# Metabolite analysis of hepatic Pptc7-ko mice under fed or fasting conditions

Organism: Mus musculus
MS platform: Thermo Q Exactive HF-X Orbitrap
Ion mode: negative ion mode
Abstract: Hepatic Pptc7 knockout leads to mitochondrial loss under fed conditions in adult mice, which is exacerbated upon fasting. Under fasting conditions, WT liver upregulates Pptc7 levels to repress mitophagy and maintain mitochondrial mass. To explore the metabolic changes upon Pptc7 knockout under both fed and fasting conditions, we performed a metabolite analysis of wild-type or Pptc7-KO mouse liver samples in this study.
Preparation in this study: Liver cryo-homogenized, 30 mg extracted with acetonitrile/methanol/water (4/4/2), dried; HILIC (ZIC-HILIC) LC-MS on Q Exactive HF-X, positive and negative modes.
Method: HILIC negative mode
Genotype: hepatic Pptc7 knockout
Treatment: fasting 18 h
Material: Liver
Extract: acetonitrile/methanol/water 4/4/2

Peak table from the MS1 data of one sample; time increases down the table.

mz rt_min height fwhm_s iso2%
872.5412 6.11 7.3e5 28 -
91.0291 6.14 1.1e6 7 -
135.9700 6.17 2.8e6 5 -
199.9960 6.17 5.9e5 39 -
84.9501 6.18 3.4e6 11 -
116.9275 6.18 2.9e6 18 -
119.9750 6.19 2.6e6 25 -
786.5078 6.20 2.5e6 29 -
162.9815 6.21 1.8e6 354 -
136.9902 6.23 1.4e6 17 -
135.9699 6.24 2.8e6 4 -
190.0536 6.24 1.7e6 21 -
191.0190 6.25 1.4e6 86 -
846.5236 6.25 1.0e6 33 -
116.0243 6.26 2.1e6 18 -
489.2770 6.28 6.4e5 31 -
85.0033 6.29 2.1e6 14 -
122.9747 6.30 1.3e6 58 -
91.0291 6.30 1.1e6 12 -
84.9501 6.32 3.2e6 6 -
98.9480 6.32 6.1e5 107 -
114.9352 6.33 1.5e6 247 -
327.2326 6.35 6.1e5 32 -
135.9700 6.37 3.4e6 29 -
776.5233 6.37 1.1e6 23 -
351.2204 6.37 7.3e5 86 -
848.5405 6.37 1.4e6 22 15
954.5340 6.37 9.3e5 16 -
303.2326 6.37 6.5e5 29 -
760.4923 6.43 5.3e6 20 -
844.5108 6.43 3.5e6 15 -
936.4729 6.43 1.1e6 15 -
769.5494 6.43 9.9e5 22 -
119.9750 6.45 2.7e6 7 -
116.0243 6.45 1.7e6 3 -
85.0032 6.46 2.2e6 9 -
485.2822 6.47 1.5e6 89 -
752.5235 6.47 1.2e6 17 -
91.0291 6.48 1.1e6 9 -
753.5272 6.50 6.5e5 15 -
119.9750 6.52 2.6e6 5 -
116.9275 6.53 2.5e6 8 -
136.9902 6.53 1.4e6 15 -
737.4957 6.54 2.9e6 14 -
98.0237 6.54 1.5e6 57 -
197.0309 6.56 2.5e6 28 -
116.0243 6.57 1.8e6 10 -
820.5111 6.57 1.2e6 14 -
516.2821 6.61 1.2e6 5 -
134.0462 6.61 1.2e6 112 -
91.0290 6.61 1.1e6 4 -
119.9750 6.62 2.9e6 24 -
85.0032 6.62 2.0e6 5 -
84.9501 6.63 3.6e6 38 -
156.0656 6.65 2.0e6 53 -
822.5260 6.68 1.4e6 11 -
293.9449 6.68 1.2e6 28 -
328.9634 6.68 7.7e5 29 -
474.8532 6.68 6.9e5 23 -
824.5396 6.69 9.0e5 8 -
91.0291 6.70 1.1e6 7 -
204.0659 6.72 1.7e6 22 -
116.9275 6.73 2.6e6 5 -
85.0032 6.73 1.9e6 3 -
283.0680 6.75 8.1e5 18 -
728.5236 6.76 1.2e6 6 19
313.9306 6.76 1.2e6 34 -
430.8349 6.76 1.0e6 39 -
253.1441 6.76 8.8e5 15 -
392.8504 6.76 7.6e5 23 -
235.9206 6.76 6.1e5 27 -
834.5286 6.76 6.0e5 17 -
370.8683 6.76 4.2e6 29 -
524.2779 6.76 1.2e6 37 -
796.5111 6.77 1.9e6 6 15
500.2780 6.77 1.0e6 37 -
352.8575 6.77 7.0e5 30 -
888.4744 6.77 6.5e5 8 -
274.8802 6.78 9.2e5 26 -
140.9853 6.79 6.9e5 18 -
179.0204 6.82 6.1e5 25 -
237.0910 6.84 4.2e6 20 -
85.0032 6.84 1.8e6 6 -
310.9559 6.84 9.8e5 27 -
512.2683 6.85 1.5e6 14 -
234.9284 6.85 9.5e5 29 -
294.9419 6.85 9.0e5 25 -
209.0449 6.85 7.0e5 28 -
688.4918 6.85 6.1e5 5 -
116.9275 6.86 2.4e6 10 -
155.9460 6.86 1.2e6 25 -
91.0291 6.86 1.1e6 4 -
148.9692 6.86 7.8e5 40 -
114.9352 6.86 8.1e5 12 -
372.8647 6.86 7.0e5 32 -
596.2874 6.87 3.3e6 11 7
480.3093 6.87 2.0e6 32 -
478.2937 6.87 1.3e6 31 -
476.2777 6.87 1.2e6 31 -
254.9062 6.87 1.0e6 26 -
517.2838 6.87 9.0e5 12 -
263.1398 6.87 5.8e5 8 -
235.9531 6.88 4.0e6 87 -
156.0004 6.88 3.4e6 337 -
85.0033 6.88 2.0e6 3 -
136.9902 6.88 1.6e6 22 -
371.8679 6.88 1.0e6 27 -
233.9776 6.88 7.5e5 26 -
174.9608 6.88 7.2e5 25 -
208.9339 6.88 7.1e5 66 -
244.8967 6.88 6.7e5 22 -
141.1234 6.88 6.4e5 9 -
214.9135 6.88 6.2e5 24 -
167.9308 6.91 8.2e5 35 -
85.0032 6.92 1.8e6 2 -
135.0303 6.92 9.6e5 9 -
173.9566 6.93 5.5e6 25 -
174.9538 6.93 3.3e6 27 -
349.0761 6.93 1.6e6 8 -
116.9275 6.95 1.9e6 4 -
156.9432 6.95 7.9e5 24 -
91.0291 6.95 1.1e6 6 -
214.1079 6.95 7.8e5 17 -
453.2813 6.95 6.4e5 29 -
967.5515 6.95 6.0e5 5 -
84.0444 6.96 7.3e5 12 -
176.0378 6.97 2.9e6 23 -
146.0270 6.97 9.3e5 8 -
909.5495 7.00 3.2e6 5 -
899.5649 7.00 1.2e6 5 -
473.2821 7.00 6.7e5 8 -
170.9960 7.01 1.3e6 15 -
892.6065 7.02 5.3e6 7 20
890.5918 7.02 3.9e6 6 -
791.5415 7.02 1.8e6 7 17
881.5190 7.02 1.7e6 6 -
883.8459 7.02 1.1e6 2 -
794.5711 7.02 1.0e6 7 -
508.2216 7.02 7.4e5 8 -
849.5722 7.02 7.0e5 8 -
887.2366 7.02 6.5e5 3 -
871.5346 7.03 2.5e6 4 19
84.9501 7.03 2.0e6 2 -
867.5490 7.04 1.1e6 8 -
790.5378 7.05 3.6e6 7 -
229.1552 7.05 2.6e6 8 -
847.5605 7.05 2.3e6 8 -
137.9856 7.05 1.2e6 38 -
854.5904 7.05 6.0e5 6 -
766.5391 7.05 4.7e6 7 -
838.5603 7.05 2.7e6 7 -
823.5607 7.05 2.2e6 7 -
843.5494 7.05 1.3e6 6 -
825.5754 7.05 8.4e5 8 -
826.5601 7.05 5.9e5 6 -
162.0221 7.06 5.1e6 14 -
112.9869 7.06 4.5e6 8 -
111.0077 7.06 2.9e6 22 -
146.0271 7.06 2.0e6 11 -
147.0288 7.06 6.9e5 75 -
293.1755 7.06 6.4e5 13 -
85.0033 7.07 1.7e6 4 -
174.0116 7.07 5.8e5 13 -
84.9502 7.08 2.0e6 3 -
768.5532 7.08 1.7e6 8 -
114.9352 7.08 1.0e6 5 -
770.5704 7.09 1.6e6 8 16
740.5236 7.09 1.3e6 11 -
827.5943 7.09 1.0e6 4 -
830.5913 7.09 9.7e5 8 25
797.5457 7.09 8.7e5 6 -
145.0689 7.09 6.9e5 13 -
320.0441 7.09 5.9e5 6 -
861.5489 7.10 5.7e6 4 17
452.2779 7.10 2.6e6 31 -
318.0826 7.10 6.8e5 7 -
145.0496 7.10 6.4e5 13 -
215.1394 7.10 6.1e5 6 -
210.0435 7.11 2.8e6 12 5
91.0291 7.11 9.5e5 5 -
803.5615 7.11 8.9e5 6 -
114.9352 7.12 1.3e6 6 -
229.1443 7.12 9.8e5 12 -
116.9334 7.12 6.6e5 18 -
804.5747 7.12 6.4e5 6 -
792.5766 7.14 4.5e6 3 16
790.5615 7.14 3.4e6 5 -
802.5592 7.14 1.8e6 6 -
84.9501 7.14 1.8e6 9 -
788.5462 7.14 1.6e6 5 -
173.9566 7.15 3.5e6 6 -
819.5498 7.15 3.0e6 8 29
898.5791 7.15 2.4e6 7 28
135.0302 7.15 1.4e6 5 -
374.2446 7.15 1.2e6 28 -
330.0688 7.15 1.2e6 6 -
134.0462 7.15 9.8e5 19 -
228.9930 7.15 8.5e5 14 -
718.5394 7.15 7.0e5 3 -
256.0193 7.15 6.4e5 11 -
151.0251 7.15 6.3e5 17 -
232.9786 7.16 5.0e6 6 -
174.9538 7.16 2.3e6 6 -
234.9211 7.16 1.4e6 7 -
146.9074 7.16 1.0e6 14 -
370.8685 7.16 9.5e5 6 27
155.9459 7.16 6.9e5 7 -
349.0762 7.17 2.7e6 5 -
292.9456 7.17 1.4e6 7 14
91.0291 7.17 1.2e6 3 -
292.8912 7.18 2.5e6 7 -
310.9017 7.18 2.0e6 7 -
233.9238 7.18 1.9e6 7 -
352.0507 7.18 7.1e5 6 -
843.5495 7.18 6.4e5 9 -
235.9533 7.19 1.8e6 9 -
146.8493 7.20 7.7e5 11 -
162.9390 7.20 5.9e5 14 -
254.9606 7.21 1.5e6 10 -
374.8942 7.21 6.6e5 7 -
314.9276 7.22 1.8e6 8 -
140.9852 7.22 8.2e5 8 -
336.9095 7.24 5.8e5 8 -
124.0006 7.25 2.8e6 61 -
148.9692 7.25 8.9e5 12 -
116.0244 7.27 2.2e6 18 -
244.8968 7.27 1.3e6 7 -
243.8989 7.27 6.6e5 9 -
85.0033 7.28 2.0e6 16 -
305.0228 7.28 1.9e6 9 -
271.9402 7.28 1.3e6 10 -
102.0186 7.28 1.1e6 12 -
167.9309 7.28 1.1e6 12 -
223.0195 7.29 5.7e6 11 -
281.2483 7.29 3.3e6 14 -
219.9770 7.29 9.9e5 7 -
381.0089 7.29 8.3e5 6 -
158.9880 7.29 6.3e5 35 -
238.9477 7.31 6.6e5 9 -
253.0311 7.32 3.5e6 6 -
218.9578 7.32 2.9e6 18 -
226.9959 7.32 2.1e6 13 -
317.9763 7.32 2.1e6 9 -
127.0002 7.32 1.6e6 14 -
203.0224 7.32 1.4e6 31 -
283.0282 7.32 1.3e6 7 13
202.0256 7.32 1.0e6 12 -
184.0094 7.32 9.9e5 12 -
376.1431 7.32 6.0e5 5 -
890.5915 7.33 5.6e6 3 -
229.0437 7.33 1.8e6 9 -
209.9684 7.33 1.7e6 3 -
197.9625 7.33 1.1e6 16 -
888.5758 7.33 9.4e5 4 -
114.9352 7.33 8.4e5 3 -
106.9797 7.33 6.9e5 3 -
794.5702 7.35 1.3e6 3 -
878.5903 7.35 6.0e5 3 -
790.5390 7.36 5.3e6 3 24
234.9754 7.36 4.3e6 10 -
452.2779 7.36 2.1e6 7 -
946.5789 7.36 1.6e6 3 -
236.9708 7.36 1.6e6 10 -
862.5605 7.36 1.4e6 3 -
847.5610 7.36 1.3e6 3 28
867.5490 7.36 1.1e6 3 25
480.3094 7.36 1.0e6 8 -
146.0271 7.36 7.6e5 5 -
854.5909 7.36 6.1e5 3 -
766.5393 7.37 5.4e6 3 -
190.0349 7.37 2.0e6 9 -
102.0186 7.37 1.9e6 6 -
823.5605 7.37 1.3e6 3 -
922.5793 7.37 1.2e6 3 -
843.5489 7.37 9.6e5 3 -
318.0826 7.37 7.0e5 9 -
850.5585 7.37 6.1e5 3 -
838.5604 7.37 2.5e6 3 -
116.0244 7.37 2.2e6 3 -
106.9798 7.39 8.6e5 7 -
79.9563 7.39 1.7e6 8 -
768.5526 7.39 1.3e6 4 -
128.0343 7.39 1.3e6 36 -
770.5703 7.40 1.4e6 3 10
127.0007 7.40 1.1e6 3 -
125.9898 7.40 6.0e5 8 -
740.5237 7.41 1.2e6 3 -
74.0237 7.41 9.1e5 9 -
830.5916 7.41 8.0e5 3 -
102.0186 7.42 2.0e6 12 -
99.0077 7.42 1.9e6 6 -
799.5608 7.42 1.7e6 3 22
211.0817 7.42 7.7e5 7 -
147.0289 7.42 5.8e5 9 -
898.5788 7.43 1.9e6 4 25
819.5494 7.43 1.6e6 4 23
802.5594 7.44 9.3e5 3 -
209.9683 7.45 1.2e6 3 -
790.5606 7.46 1.6e6 4 -
788.5454 7.46 1.1e6 3 -
325.1072 7.46 5.9e5 10 -
792.5755 7.47 2.2e6 3 -
217.0347 7.47 1.4e6 5 -
806.4980 7.47 1.2e6 9 26
253.2169 7.47 8.9e5 13 -
140.9848 7.48 8.1e5 6 -
116.0244 7.50 2.7e6 23 -
85.0033 7.50 2.3e6 24 -
127.0002 7.50 1.6e6 19 -
114.9352 7.50 8.8e5 6 -
223.0195 7.51 5.4e6 13 -
299.0058 7.51 2.3e6 11 -
123.9010 7.51 2.1e6 47 -
226.0119 7.51 2.0e6 10 36
305.0227 7.51 1.6e6 9 -
317.9763 7.51 1.6e6 9 -
84.9501 7.51 1.4e6 6 -
283.0282 7.51 1.2e6 11 -
148.9692 7.51 1.1e6 30 -
197.9625 7.51 9.7e5 20 -
125.8991 7.51 9.6e5 40 -
381.0089 7.51 7.4e5 8 -
782.4979 7.51 6.4e5 8 -
834.5294 7.52 2.7e6 8 18
810.5293 7.52 1.8e6 9 -
227.2011 7.52 8.7e5 9 -
158.9381 7.54 1.0e6 8 -
114.9352 7.54 7.9e5 20 -
243.0618 7.55 3.5e6 6 -
140.9857 7.55 7.6e5 13 -
530.2790 7.56 6.0e5 4 -
147.9620 7.57 6.9e5 30 -
140.9072 7.58 1.8e6 8 -
167.9309 7.58 1.3e6 30 -
146.8492 7.58 1.1e6 8 -
142.0500 7.58 7.9e5 18 -
141.1266 7.58 6.7e5 3 -
295.0667 7.59 7.3e5 11 -
102.9838 7.62 6.8e5 4 -
761.5813 7.63 1.1e6 8 -
219.9780 7.64 1.4e6 11 -
264.0044 7.64 9.0e5 7 -
73.0284 7.65 2.9e6 8 -
277.0562 7.65 1.1e6 10 -
245.0513 7.65 1.0e6 9 -
289.0777 7.65 8.7e5 6 -
343.0319 7.65 7.1e5 10 -
277.0049 7.65 6.5e5 10 -
261.0290 7.65 2.9e6 9 -
267.0460 7.65 1.8e6 10 -
199.0273 7.65 1.6e6 9 -
207.0868 7.65 1.2e6 5 -
524.2778 7.65 1.1e6 3 -
201.0170 7.65 1.1e6 7 -
141.1233 7.65 9.9e5 5 -
311.0721 7.65 9.4e5 6 -
103.2957 7.65 7.9e5 2 -
147.0792 7.65 6.1e5 5 -
305.0552 7.66 1.3e6 6 -
500.2777 7.66 9.3e5 3 -
387.0584 7.66 6.1e5 7 -
103.0589 7.68 2.5e6 8 -
155.8732 7.68 6.6e5 24 -
619.2883 7.69 6.0e5 3 -
303.2327 7.71 2.3e6 3 -
215.0531 7.72 4.3e6 3 -
476.2779 7.72 1.3e6 4 -
242.0779 7.72 9.6e5 6 -
309.2795 7.72 7.8e5 3 -
141.0471 7.72 6.5e5 12 -
181.0498 7.73 4.0e6 4 -
227.1284 7.73 1.1e6 5 -
89.0771 7.74 4.2e6 2 -
285.0937 7.75 1.1e6 5 -
281.0511 7.76 4.0e6 10 -
263.0404 7.76 3.8e6 8 -
484.3642 7.76 1.8e6 3 -
280.0671 7.76 1.7e6 9 -
231.0356 7.76 1.7e6 12 -
237.0077 7.76 1.2e6 29 -
164.0569 7.76 7.3e5 7 -
247.0132 7.76 4.6e6 8 -
88.9791 7.76 2.7e6 3 -
185.0115 7.76 1.9e6 9 -
205.9624 7.76 1.3e6 9 -
482.3483 7.76 8.1e5 3 -
174.0114 7.76 6.3e5 5 -
524.2781 7.77 2.0e6 3 -
171.0143 7.77 1.4e6 13 -
187.0006 7.77 1.3e6 6 -
608.3562 7.77 1.0e6 5 -
155.9510 7.77 6.3e5 6 -
89.4551 7.78 6.6e5 5 -
253.2169 7.79 3.2e6 4 -
298.9893 7.79 2.7e6 4 11
293.0332 7.79 2.6e6 3 -
148.9902 7.79 2.5e6 8 -
458.3481 7.79 1.2e6 3 -
271.1549 7.79 1.0e6 5 -
99.9246 7.79 8.8e5 6 -
